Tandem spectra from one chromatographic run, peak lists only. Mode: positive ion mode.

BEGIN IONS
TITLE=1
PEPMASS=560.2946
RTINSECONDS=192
226.1267 999
188.0869 447
355.1773 382
373.1885 337
177.0701 336
244.1387 306
194.0979 280
227.1123 199
176.0856 193
195.0821 163
208.1147 161
158.0736 149
337.1654 148
356.1792 95
209.0992 79
189.0901 65
245.1434 63
162.0692 61
374.1913 60
137.0353 49
305.1377 45
130.0242 44
END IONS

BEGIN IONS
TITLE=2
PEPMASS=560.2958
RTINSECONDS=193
226.1269 999
188.0871 482
355.1769 395
177.0699 368
194.0983 352
373.1883 320
244.1392 305
227.1123 245
176.0861 198
337.1647 192
195.0819 186
158.0738 151
208.1148 130
137.0338 96
209.1003 90
356.1768 73
162.0684 69
189.0899 67
374.1920 66
130.0236 57
178.0732 57
146.0725 52
END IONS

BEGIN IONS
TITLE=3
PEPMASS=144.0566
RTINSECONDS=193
144.0553 999
115.0270 230
142.0432 158
128.0222 150
117.0336 149
103.0252 128
116.0275 120
91.0250 111
129.0311 102
130.0392 76
77.0018 75
105.0155 74
84.9299 49
END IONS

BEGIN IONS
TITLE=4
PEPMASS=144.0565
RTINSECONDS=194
144.0562 999
142.0404 303
77.0065 217
103.0255 175
115.0259 155
105.0158 86
91.0239 73
129.0312 68
117.0292 64
116.0319 62
128.0242 56
141.0339 44
95.0202 44
102.0182 38
103.9812 34
84.9274 30
78.0091 28
96.9780 22
130.0323 21
62.9489 18
60.9546 18
104.0245 18
END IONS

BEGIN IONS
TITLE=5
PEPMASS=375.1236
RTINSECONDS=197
144.0561 999
199.0411 335
185.0776 191
177.0693 134
145.0589 111
186.0825 90
127.0054 72
329.1734 69
375.1223 65
125.9982 62
200.0438 59
226.1278 56
149.0725 51
194.0949 50
162.0703 47
286.1270 41
335.1709 38
347.1647 37
229.1370 34
103.0255 31
272.0734 30
135.0544 30
END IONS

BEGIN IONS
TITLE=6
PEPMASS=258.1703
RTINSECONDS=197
258.1703 999
228.1212 208
242.1385 199
215.1123 192
202.1032 170
243.1440 150
171.0827 148
214.1409 142
184.0917 104
216.1206 102
189.0941 91
198.1083 88
212.1256 87
158.0733 84
144.0564 80
170.0747 70
214.1045 65
172.0896 62
188.0862 56
199.1141 45
229.1253 44
213.1313 34
END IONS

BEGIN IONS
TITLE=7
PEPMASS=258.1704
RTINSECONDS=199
258.1703 999
144.0549 192
242.1371 173
215.1132 162
171.0834 140
228.1203 128
184.0917 117
214.1397 107
212.1261 101
142.0409 80
198.1079 80
130.9763 77
158.0737 74
202.1045 71
125.9976 71
243.1447 71
143.0469 70
188.0864 68
172.0881 60
127.0059 56
216.1198 56
215.1402 55
END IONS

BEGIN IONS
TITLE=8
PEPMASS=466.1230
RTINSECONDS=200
190.9959 999
234.0416 300
147.0210 278
175.9699 274
217.0123 240
201.9898 238
188.0516 195
174.0163 184
192.0016 108
185.0733 103
300.0553 96
288.0161 95
130.0237 92
147.9743 91
189.0154 88
173.9913 81
175.0055 81
177.0102 78
144.0543 76
218.0133 75
235.0458 72
173.0081 69
END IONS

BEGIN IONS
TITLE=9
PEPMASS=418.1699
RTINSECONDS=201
418.1706 999
374.1428 718
287.1406 447
375.1465 331
172.0545 329
215.0631 329
144.0570 286
356.1667 283
171.0683 260
120.0541 203
288.1457 203
285.1223 183
330.1483 174
356.1306 166
273.1273 164
301.1252 161
300.1373 156
190.0649 131
299.1405 130
157.0531 118
317.1494 112
215.1017 111
END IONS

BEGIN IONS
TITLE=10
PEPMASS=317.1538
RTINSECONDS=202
287.1413 999
172.0542 406
144.0567 317
272.1169 295
284.1179 235
299.1425 193
288.1443 185
271.1094 165
257.0927 121
285.1239 97
158.0739 96
273.1199 50
173.0578 49
317.1530 46
300.1454 43
270.1065 42
258.0985 38
145.0605 37
156.0578 36
283.1101 35
130.0397 31
286.1295 30
END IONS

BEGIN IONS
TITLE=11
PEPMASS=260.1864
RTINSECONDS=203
260.1864 999
217.1282 106
230.1376 97
216.1569 90
245.1614 84
202.1043 63
216.1204 57
203.1110 44
244.1549 36
190.1025 28
188.0862 23
201.1329 23
189.0950 20
173.0991 20
204.1196 19
158.0732 19
217.1595 17
218.1305 16
186.1086 16
172.0910 13
246.1657 13
231.1394 11
END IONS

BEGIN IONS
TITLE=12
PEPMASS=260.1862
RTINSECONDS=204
260.1862 999
257.0917 146
216.1565 122
217.1268 120
230.1363 117
202.1034 105
216.1211 93
127.0070 83
203.1114 73
245.1592 73
244.1548 53
258.0938 53
188.0885 45
258.1682 43
173.0967 42
189.0955 40
200.9732 34
204.1203 29
176.0872 28
186.0840 25
186.1048 24
172.0888 22
END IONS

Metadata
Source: Tricholoma dulciolens
MS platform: impact HD
This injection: extract: methanol; setting: wild collected, mushroom festival, rural; material: mushroom fruiting body tissue
Title: Mount Pisgah Mushrooms 2019 Samples
Keywords: Mushrooms, Mount Pisgah
